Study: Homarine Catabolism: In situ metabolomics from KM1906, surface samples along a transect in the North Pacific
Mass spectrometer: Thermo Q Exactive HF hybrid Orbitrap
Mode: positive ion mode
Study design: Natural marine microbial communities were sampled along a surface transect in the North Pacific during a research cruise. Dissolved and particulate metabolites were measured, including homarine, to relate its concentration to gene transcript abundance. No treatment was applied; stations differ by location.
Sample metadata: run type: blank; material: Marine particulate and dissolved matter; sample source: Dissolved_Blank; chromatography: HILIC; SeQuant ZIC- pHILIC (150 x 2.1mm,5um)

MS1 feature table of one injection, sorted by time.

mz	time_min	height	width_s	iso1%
141.162	5.63	3.0e4	16	-
324.217	5.63	2.8e4	33	-
199.054	5.63	2.3e4	8	-
148.039	5.63	2.0e4	8	-
135.097	5.64	1.2e5	15	-
404.033	5.64	3.3e4	52	-
388.212	5.64	2.8e4	43	-
140.986	5.64	2.7e4	12	-
126.066	5.64	2.4e4	28	-
82.053	5.66	4.2e4	38	-
178.123	5.66	2.2e4	156	-
360.181	5.66	2.1e4	6	-
98.091	5.67	7.7e4	32	-
140.046	5.67	6.6e4	37	-
79.042	5.67	1.7e4	10	-
171.138	5.69	3.7e4	7	-
96.077	5.69	2.9e4	29	-
224.071	5.70	6.5e4	57	-
180.096	5.70	4.3e4	32	-
182.109	5.72	4.3e4	31	-
141.510	5.72	3.5e4	8	-
114.105	5.72	2.4e4	6	-
191.082	5.72	1.8e4	21	-
138.055	5.73	5.5e4	29	-
227.293	5.73	3.9e4	17	-
200.133	5.73	3.7e4	26	-
140.640	5.73	3.1e4	31	-
117.103	5.73	2.3e4	58	-
214.061	5.75	5.0e4	16	-
105.045	5.75	4.0e4	16	-
151.092	5.75	2.9e4	28	-
136.102	5.75	2.5e4	17	-
680.481	5.75	2.3e4	63	-
438.379	5.75	2.1e4	7	-
199.127	5.76	1.2e5	20	-
203.082	5.76	3.5e4	21	-
128.107	5.76	2.5e4	34	-
174.113	5.76	2.1e4	42	-
134.090	5.78	7.1e4	26	-
143.081	5.78	5.1e4	31	-
342.107	5.78	4.0e4	83	-
193.002	5.78	3.4e4	130	-
163.058	5.78	2.6e4	15	-
340.349	5.78	2.4e4	23	-
250.087	5.78	2.4e4	14	-
156.991	5.78	2.3e4	65	-
135.097	5.80	1.3e5	21	18
133.084	5.80	3.8e4	26	-
198.128	5.80	3.3e4	13	-
193.061	5.80	3.0e4	53	-
158.093	5.80	2.8e4	21	-
84.058	5.80	2.8e4	10	-
78.035	5.80	2.6e4	28	-
360.181	5.80	2.3e4	89	-
251.223	5.80	1.7e4	15	-
226.160	5.81	4.9e4	31	-
248.164	5.81	3.0e4	41	-
313.176	5.81	3.0e4	17	-
113.079	5.81	2.1e4	19	-
166.080	5.83	1.1e5	40	-
98.061	5.83	2.2e4	18	-
129.103	5.83	2.0e4	5	-
460.270	5.83	2.0e4	17	-
133.080	5.83	1.9e4	10	-
88.022	5.83	1.8e4	12	-
240.077	5.83	1.6e4	22	-
200.071	5.84	6.2e4	33	-
708.512	5.84	3.8e4	31	-
102.067	5.84	3.0e4	27	-
121.072	5.84	1.8e4	14	-
354.099	5.86	2.8e4	100	-
114.105	5.86	2.7e4	46	-
156.029	5.86	2.4e4	44	-
356.280	5.86	2.0e4	9	-
97.065	5.86	1.9e4	6	-
105.034	5.86	1.8e4	20	-
189.074	5.87	4.5e4	56	-
217.069	5.87	1.8e4	44	-
199.054	5.87	1.7e4	7	-
199.049	5.87	1.7e4	13	-
284.295	5.87	1.6e4	15	-
84.081	5.89	2.0e4	44	-
89.060	5.89	1.8e4	66	-
536.166	5.90	2.7e4	35	-
398.375	5.90	2.4e4	15	-
273.254	5.90	2.1e4	56	-
314.147	5.90	2.1e4	63	-
119.126	5.90	2.0e4	21	-
246.243	5.90	1.9e4	6	-
101.035	5.90	1.8e4	20	-
239.129	5.90	1.6e4	12	-
100.040	5.92	2.1e4	13	-
114.067	5.92	1.9e4	27	-
201.066	5.92	1.8e4	10	-
478.866	5.92	1.8e4	16	-
99.045	5.92	1.8e4	12	-
219.077	5.92	1.6e4	5	-
318.028	5.93	3.6e4	43	-
428.276	5.93	2.0e4	9	-
475.298	5.93	1.9e4	50	-
